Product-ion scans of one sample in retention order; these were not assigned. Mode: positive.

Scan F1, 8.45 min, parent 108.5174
m/e	RA
106.012	1.00
88.999	0.90
98.014	0.90
84.001	0.51
99.875	0.38
106.863	0.10

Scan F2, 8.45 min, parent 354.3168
m/e	RA
331.302	1.00
354.319	0.75
131.091	0.58
99.060	0.48
174.108	0.36
332.300	0.34
311.225	0.32
95.022	0.30
123.072	0.30
309.044	0.30

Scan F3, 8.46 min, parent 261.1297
m/e	RA
261.130	1.00
177.983	0.24
205.161	0.22
186.120	0.21
203.068	0.20
132.987	0.18
202.094	0.17
137.078	0.16
231.059	0.16
243.161	0.16

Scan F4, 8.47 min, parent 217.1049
m/e	RA
217.105	1.00
173.073	0.38
195.933	0.36
111.080	0.33
147.035	0.28
133.931	0.24
139.986	0.24
90.978	0.21
126.972	0.21
190.120	0.21

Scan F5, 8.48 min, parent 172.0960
m/e	RA
172.095	1.00
116.972	0.31
158.060	0.21
126.966	0.18
130.096	0.17
99.042	0.06

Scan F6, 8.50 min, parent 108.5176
m/e	RA
98.014	1.00

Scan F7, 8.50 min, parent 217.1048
m/e	RA
217.103	1.00
158.085	0.30
198.199	0.29
175.127	0.26
176.950	0.23
201.112	0.22
200.076	0.22
121.104	0.21
192.145	0.21
100.026	0.21

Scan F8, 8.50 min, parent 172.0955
m/e	RA
134.931	1.00
154.081	1.00
153.086	0.71
87.047	0.66

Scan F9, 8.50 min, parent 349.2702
m/e	RA
349.273	1.00
331.308	0.50
318.325	0.46
194.093	0.38
221.082	0.37
338.946	0.35
347.216	0.34
198.888	0.33
272.149	0.33
163.072	0.28

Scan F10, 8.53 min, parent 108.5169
m/e	RA
108.517	1.00
98.014	0.76
99.514	0.70

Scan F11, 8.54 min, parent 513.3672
m/e	RA
115.111	1.00
173.152	0.72
117.090	0.35
81.032	0.23
185.131	0.22
214.153	0.22
272.196	0.21
349.256	0.21
175.134	0.19
272.700	0.17

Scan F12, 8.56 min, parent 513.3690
m/e	RA
173.153	1.00
115.111	0.96
117.091	0.76
185.135	0.71
175.131	0.45
214.152	0.31
174.156	0.29
231.193	0.28
369.263	0.27
81.031	0.26

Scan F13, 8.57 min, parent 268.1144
m/e	RA
172.096	1.00
186.111	0.74
268.111	0.57
95.084	0.23
101.057	0.23
199.129	0.20
172.128	0.17
194.082	0.16
111.115	0.15
138.139	0.15

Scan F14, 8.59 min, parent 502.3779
m/e	RA
117.089	1.00
175.129	0.46
499.397	0.45
233.174	0.41
115.111	0.33
137.104	0.31
175.046	0.30
101.100	0.30
166.124	0.29
82.943	0.27

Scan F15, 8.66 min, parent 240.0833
m/e	RA
172.100	1.00
240.086	0.55
158.077	0.38
109.098	0.30
194.082	0.30
87.041	0.24
189.003	0.23
91.099	0.04

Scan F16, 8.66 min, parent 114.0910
m/e	RA
114.090	1.00
101.950	0.18

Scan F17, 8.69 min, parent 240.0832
m/e	RA
172.096	1.00
240.081	0.49
186.234	0.43
196.095	0.42
214.112	0.39
221.221	0.34
173.102	0.34
87.041	0.33
126.049	0.33
80.946	0.31

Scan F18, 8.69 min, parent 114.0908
m/e	RA
114.091	1.00
95.063	0.19

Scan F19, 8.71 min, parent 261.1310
m/e	RA
261.129	1.00
124.088	0.15
149.042	0.14
231.101	0.13
233.898	0.11
183.108	0.11
204.939	0.11
195.866	0.10
243.136	0.10
227.165	0.09

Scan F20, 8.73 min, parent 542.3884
m/e	RA
115.111	1.00
117.090	0.67
173.152	0.46
233.174	0.38
231.196	0.37
214.152	0.36
272.198	0.32
185.130	0.31
81.032	0.30
243.176	0.23

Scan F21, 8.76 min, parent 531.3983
m/e	RA
117.090	1.00
233.175	0.48
175.131	0.41
115.111	0.37
291.217	0.34
173.153	0.29
101.096	0.29
529.359	0.26
279.201	0.19
528.386	0.19

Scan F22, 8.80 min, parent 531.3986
m/e	RA
117.090	1.00
115.110	0.69
173.152	0.57
175.134	0.37
291.210	0.34
529.369	0.22
235.183	0.22
137.108	0.21
234.175	0.19
529.558	0.19

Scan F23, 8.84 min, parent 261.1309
m/e	RA
261.132	1.00
237.892	0.17
221.002	0.12
251.908	0.11
91.061	0.11
201.064	0.10
183.095	0.10
194.090	0.09
195.088	0.08
243.974	0.08

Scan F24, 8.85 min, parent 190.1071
m/e	RA
190.104	1.00
130.085	0.52
87.042	0.41
174.993	0.36
145.103	0.30
149.069	0.26
149.954	0.26
162.127	0.26
172.919	0.24
130.982	0.23

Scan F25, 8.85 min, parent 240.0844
m/e	RA
240.086	1.00
172.096	0.39
199.065	0.24
161.063	0.23
158.080	0.20
139.073	0.08
183.089	0.08
115.096	0.02

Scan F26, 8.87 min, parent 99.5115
m/e	RA
97.007	1.00

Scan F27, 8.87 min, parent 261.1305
m/e	RA
261.130	1.00
137.101	0.17
194.999	0.14
218.174	0.14
182.898	0.14
238.963	0.12
183.089	0.12
107.963	0.12
190.092	0.11
95.086	0.10

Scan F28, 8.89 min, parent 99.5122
m/e	RA
98.008	1.00
99.511	0.65
97.010	0.56
88.001	0.12
91.684	0.10

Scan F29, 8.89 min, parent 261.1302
m/e	RA
261.131	1.00
189.060	0.15
176.115	0.15
172.098	0.14
203.130	0.12
200.127	0.11
230.871	0.10
219.026	0.10
179.109	0.09

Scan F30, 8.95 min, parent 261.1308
m/e	RA
261.130	1.00
112.939	0.21
219.138	0.21
124.084	0.20
188.083	0.16
158.085	0.15
126.093	0.15
189.090	0.14
136.077	0.12
161.091	0.12

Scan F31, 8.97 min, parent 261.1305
m/e	RA
261.132	1.00
107.967	0.17
176.110	0.16
171.109	0.15
136.051	0.14
217.080	0.14
258.025	0.13
242.959	0.12
244.110	0.12
216.106	0.12

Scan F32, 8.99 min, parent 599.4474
m/e	RA
599.448	1.00
243.176	0.17
570.680	0.12
191.020	0.11
506.565	0.10
89.059	0.10
256.839	0.10
588.376	0.10
366.148	0.09
434.245	0.09

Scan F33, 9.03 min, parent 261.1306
m/e	RA
261.129	1.00
255.909	0.15
136.955	0.13
239.991	0.13
109.991	0.11
184.107	0.11
200.132	0.11
220.175	0.10
218.124	0.10
220.955	0.10

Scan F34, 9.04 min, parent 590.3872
m/e	RA
590.385	1.00
372.271	0.74
587.404	0.74
382.808	0.71
85.103	0.62
214.115	0.61
364.313	0.60
573.399	0.60
225.162	0.59
326.912	0.59

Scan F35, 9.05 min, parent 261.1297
m/e	RA
261.130	1.00
243.145	0.23
219.159	0.14
165.992	0.13
234.126	0.13
164.115	0.11
175.130	0.10
246.118	0.10
225.186	0.10
201.135	0.09

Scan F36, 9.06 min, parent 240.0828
m/e	RA
240.084	1.00
172.094	0.76
90.976	0.55
158.079	0.49
180.978	0.47
179.101	0.41
185.131	0.39
173.102	0.38
203.062	0.38
227.162	0.38

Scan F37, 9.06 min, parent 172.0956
m/e	RA
172.094	1.00
114.092	0.38
94.898	0.26
134.039	0.24
155.992	0.24

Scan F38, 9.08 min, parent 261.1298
m/e	RA
261.131	1.00
91.979	0.12
192.137	0.11
202.066	0.11
245.142	0.10
162.993	0.10
200.124	0.10
190.092	0.09
130.087	0.08
174.097	0.07

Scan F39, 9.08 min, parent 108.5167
m/e	RA
102.323	1.00
108.513	0.97
100.510	0.91
84.945	0.72

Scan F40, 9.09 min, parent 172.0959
m/e	RA
87.044	1.00
142.125	0.35
143.089	0.23

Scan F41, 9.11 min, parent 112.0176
m/e	RA
98.006	1.00
106.057	0.88
92.962	0.72
84.965	0.68
101.012	0.67
100.011	0.63
90.002	0.61
106.147	0.48
110.116	0.40
110.143	0.28

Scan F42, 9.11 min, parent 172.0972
m/e	RA
172.095	1.00
87.043	0.50
162.031	0.39
113.094	0.38
148.957	0.38
112.054	0.36

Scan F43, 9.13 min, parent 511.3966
m/e	RA
511.398	1.00
441.300	0.19
381.327	0.16
509.384	0.13
220.999	0.13
321.942	0.13
487.983	0.12
226.970	0.12
121.027	0.11
509.352	0.11

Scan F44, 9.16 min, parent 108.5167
m/e	RA
99.514	1.00
98.007	0.65

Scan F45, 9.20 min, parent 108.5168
m/e	RA
99.512	1.00
77.853	0.90

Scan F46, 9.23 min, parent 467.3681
m/e	RA
467.365	1.00
173.175	0.62
80.949	0.58
175.135	0.55
301.048	0.54
265.082	0.52
230.138	0.49
465.161	0.48
383.173	0.47
421.139	0.47

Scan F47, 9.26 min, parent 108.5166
m/e	RA
87.308	1.00
88.004	0.85

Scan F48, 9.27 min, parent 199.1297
m/e	RA
199.128	1.00
82.945	0.26
80.945	0.24
183.100	0.24
153.066	0.23
171.130	0.22
182.963	0.17
158.963	0.15
102.088	0.14
159.945	0.13

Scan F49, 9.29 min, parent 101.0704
m/e	RA
101.070	1.00
82.936	0.26

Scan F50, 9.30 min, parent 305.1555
m/e	RA
305.159	1.00
137.968	0.21
235.897	0.18
234.154	0.17
80.944	0.16
170.964	0.15
190.902	0.15
288.155	0.13
240.882	0.13
241.002	0.13

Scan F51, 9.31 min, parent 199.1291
m/e	RA
199.130	1.00
148.977	0.24
170.092	0.24
158.958	0.22
156.114	0.20
153.123	0.19

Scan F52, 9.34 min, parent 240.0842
m/e	RA
240.081	1.00
172.097	0.98
176.965	0.44
195.134	0.42
171.039	0.40
201.042	0.40
185.123	0.37
203.065	0.37
196.131	0.36
80.951	0.35

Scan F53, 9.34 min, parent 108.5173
m/e	RA
91.861	1.00
106.925	0.79
106.004	0.27
98.020	0.18

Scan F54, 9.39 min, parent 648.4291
m/e	RA
648.431	1.00
645.958	0.42
646.453	0.37
231.193	0.34
181.948	0.26
371.822	0.23
115.115	0.22
341.976	0.22
611.420	0.22
441.036	0.21

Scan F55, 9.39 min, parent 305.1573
m/e	RA
305.155	1.00
80.946	0.31
281.906	0.19
283.895	0.17
129.055	0.16
264.109	0.16
163.077	0.16
90.974	0.15
238.905	0.15
263.157	0.15

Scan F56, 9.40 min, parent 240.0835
m/e	RA
172.096	1.00
85.993	0.46
158.084	0.40
90.977	0.40
184.172	0.39
115.062	0.33
180.065	0.32
199.219	0.27
201.112	0.27
195.124	0.25

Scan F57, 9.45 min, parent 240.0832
m/e	RA
240.085	1.00
172.097	0.65
201.143	0.27
97.101	0.24
197.054	0.22
198.104	0.22
96.917	0.21
112.073	0.18
181.126	0.18
170.079	0.14

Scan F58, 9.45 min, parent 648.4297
m/e	RA
648.430	1.00
115.111	0.51
173.155	0.34
402.331	0.28
334.276	0.23
646.529	0.23
246.146	0.21
189.014	0.21
277.223	0.20
141.160	0.20

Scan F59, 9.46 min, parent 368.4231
m/e	RA
368.422	1.00
147.119	0.22
172.099	0.22
121.104	0.21
184.888	0.19
349.264	0.18
324.888	0.17
241.064	0.17
351.243	0.16
106.947	0.16

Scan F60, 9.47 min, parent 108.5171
m/e	RA
92.522	1.00
100.462	0.47

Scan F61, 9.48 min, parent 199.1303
m/e	RA
199.130	1.00
181.078	0.17
82.945	0.16
138.018	0.15
155.972	0.15
112.083	0.13
132.985	0.13
127.118	0.11

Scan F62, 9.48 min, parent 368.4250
m/e	RA
368.424	1.00
101.067	0.18
167.921	0.18
174.996	0.17
209.080	0.17
356.899	0.16
233.157	0.15
341.242	0.15
257.910	0.15
366.376	0.14

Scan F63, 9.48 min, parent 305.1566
m/e	RA
305.157	1.00
303.132	0.58
163.004	0.41
198.883	0.41
108.075	0.38
244.127	0.33
271.929	0.30
240.869	0.30
142.092	0.29
239.089	0.29

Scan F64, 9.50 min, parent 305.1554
m/e	RA
305.156	1.00
218.089	0.23
303.190	0.22
249.137	0.20
193.103	0.19
144.986	0.18
164.143	0.18
218.130	0.18
186.114	0.16
275.158	0.15

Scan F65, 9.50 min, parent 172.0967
m/e	RA
172.095	1.00
153.983	0.57

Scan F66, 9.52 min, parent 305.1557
m/e	RA
305.156	1.00
113.059	0.31
205.053	0.21
165.191	0.16
303.180	0.15
202.994	0.15
303.149	0.14
220.105	0.13
224.086	0.12
281.899	0.12

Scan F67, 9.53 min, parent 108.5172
m/e	RA
108.515	1.00
90.978	0.74
92.975	0.62
99.510	0.61
92.050	0.54
93.265	0.34
100.526	0.12

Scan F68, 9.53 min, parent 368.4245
m/e	RA
368.423	1.00
172.097	0.14
359.766	0.13
284.106	0.13
320.980	0.12
272.158	0.12
216.957	0.12
366.361	0.11
302.934	0.10
126.105	0.10

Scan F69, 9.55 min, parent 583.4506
m/e	RA
583.457	1.00
443.318	0.13
433.814	0.13
227.960	0.12
256.266	0.12
175.012	0.12
468.732	0.12
252.272	0.12
496.322	0.12
379.924	0.12

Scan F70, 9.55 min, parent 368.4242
m/e	RA
368.425	1.00
93.068	0.16
284.814	0.15
329.285	0.15
220.996	0.15
80.952	0.14
124.086	0.14
301.135	0.13
216.916	0.12
366.407	0.12

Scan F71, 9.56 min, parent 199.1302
m/e	RA
199.132	1.00
80.951	0.39
93.056	0.39
181.927	0.31
158.971	0.30
169.970	0.29
74.883	0.26
143.061	0.25
148.977	0.23
143.975	0.22

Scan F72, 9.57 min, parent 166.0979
m/e	RA
166.099	1.00
124.086	0.95
125.068	0.31
148.089	0.23
125.084	0.22
108.081	0.22
109.073	0.17
122.094	0.16
107.961	0.16
88.999	0.14

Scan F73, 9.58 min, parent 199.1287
m/e	RA
199.130	1.00
155.977	0.23
179.980	0.22
156.119	0.20

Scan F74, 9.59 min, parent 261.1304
m/e	RA
261.132	1.00
101.065	0.16
172.094	0.14
203.099	0.13
176.052	0.13
151.098	0.11
154.823	0.11
205.073	0.10
259.119	0.09
215.122	0.09

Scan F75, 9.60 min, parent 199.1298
m/e	RA
199.131	1.00
90.979	0.19
141.938	0.19
123.094	0.15
154.133	0.15
82.944	0.12
170.131	0.10
132.985	0.03
96.083	0.02

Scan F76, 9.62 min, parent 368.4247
m/e	RA
368.422	1.00
230.862	0.13
189.077	0.13
119.082	0.12
268.267	0.12
227.171	0.11
227.114	0.11
245.168	0.11
101.060	0.10
293.307	0.10

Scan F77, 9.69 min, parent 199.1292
m/e	RA
199.129	1.00
132.985	0.63
83.049	0.45
152.988	0.35
156.129	0.34
157.032	0.31
173.076	0.30

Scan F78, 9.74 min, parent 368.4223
m/e	RA
368.424	1.00
189.011	0.09
209.871	0.09
254.106	0.09
82.943	0.08
282.189	0.07
241.131	0.07
366.429	0.07
176.141	0.06
322.170	0.06

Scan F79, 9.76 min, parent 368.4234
m/e	RA
368.425	1.00
198.858	0.12
329.101	0.12
107.009	0.11
208.885	0.11
80.950	0.10
202.162	0.10
105.068	0.10
347.024	0.10
158.961	0.09

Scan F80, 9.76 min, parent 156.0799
m/e	RA
156.079	1.00
115.964	0.27
140.062	0.26
113.109	0.24
128.039	0.18
80.063	0.06
105.920	0.03

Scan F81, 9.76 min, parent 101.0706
m/e	RA
101.069	1.00
90.527	0.68
84.079	0.55
98.004	0.35

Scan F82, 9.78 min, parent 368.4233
m/e	RA
368.424	1.00
101.065	0.13
232.099	0.12
301.138	0.10
140.083	0.10
190.065	0.10
239.004	0.10
271.182	0.10
305.150	0.10
184.883	0.09

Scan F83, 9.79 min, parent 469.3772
m/e	RA
469.380	1.00
344.868	0.47
303.167	0.32
202.109	0.31
239.234	0.29
467.358	0.28
466.325	0.27
138.968	0.26
162.999	0.26
216.969	0.25

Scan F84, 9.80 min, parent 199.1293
m/e	RA
80.950	1.00
199.129	0.78
130.968	0.26
158.090	0.25
82.945	0.25
116.071	0.22
148.975	0.19
183.076	0.13

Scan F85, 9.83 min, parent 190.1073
m/e	RA
87.042	1.00
132.994	0.95
130.087	0.85
121.075	0.83
172.092	0.71
173.087	0.66
163.093	0.63
138.053	0.53

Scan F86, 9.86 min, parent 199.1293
m/e	RA
199.131	1.00
183.076	0.27
98.083	0.22
158.195	0.22
90.981	0.20
193.860	0.11

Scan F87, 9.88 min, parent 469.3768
m/e	RA
469.376	1.00
254.097	0.44
158.961	0.43
314.220	0.43
467.299	0.43
174.155	0.39
262.016	0.38
467.364	0.38
249.149	0.37
256.151	0.35

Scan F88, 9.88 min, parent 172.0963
m/e	RA
172.093	1.00
112.113	0.26
139.986	0.23
148.955	0.23
126.069	0.22
87.042	0.20
102.066	0.15

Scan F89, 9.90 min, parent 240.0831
m/e	RA
172.096	1.00
158.081	0.48
111.115	0.28
155.080	0.24
199.130	0.23
104.003	0.22
212.115	0.21
160.088	0.20
214.132	0.19
90.100	0.19

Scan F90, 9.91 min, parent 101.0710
m/e	RA
101.070	1.00
94.879	0.26

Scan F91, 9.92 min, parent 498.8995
m/e	RA
226.951	1.00
362.926	0.40
90.977	0.37
158.963	0.29
217.118	0.18
473.650	0.16
497.257	0.16
497.379	0.13
496.595	0.13
361.790	0.12

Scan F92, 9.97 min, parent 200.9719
m/e	RA
200.972	1.00
155.972	0.66
182.963	0.36
137.962	0.32
159.945	0.31
179.977	0.28
153.959	0.28
198.141	0.25
156.007	0.23
114.981	0.22

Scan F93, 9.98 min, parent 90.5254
m/e	RA
88.023	1.00
79.017	0.53
80.031	0.15
82.021	0.14
87.965	0.10
88.104	0.06
79.948	0.05
88.053	0.03
88.001	0.02

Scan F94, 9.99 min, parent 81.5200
m/e	RA
79.017	1.00

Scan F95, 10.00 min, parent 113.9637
m/e	RA
113.963	1.00
92.018	0.26
103.008	0.21
99.911	0.19
108.095	0.19
99.011	0.18
96.029	0.18
102.008	0.17
111.017	0.11
103.945	0.08

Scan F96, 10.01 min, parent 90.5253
m/e	RA
88.022	1.00
79.018	0.72
77.012	0.11
87.005	0.11
78.950	0.11
87.998	0.10
88.999	0.09
79.924	0.02
88.068	0.01

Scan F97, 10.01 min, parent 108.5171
m/e	RA
87.004	1.00
96.010	0.85
90.947	0.70
98.013	0.60
106.010	0.32
95.009	0.31
89.968	0.31
86.004	0.26
105.015	0.22
89.009	0.20

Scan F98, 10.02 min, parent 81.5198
m/e	RA
79.016	1.00
80.017	0.36
79.523	0.27

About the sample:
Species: Homo sapiens
MS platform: maXis
Run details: clinical group: healthy; material: skin swab, Arm; treatment: personal products before study; time: week 0; method: C18 positive ESI, maXis Q-TOF
Project: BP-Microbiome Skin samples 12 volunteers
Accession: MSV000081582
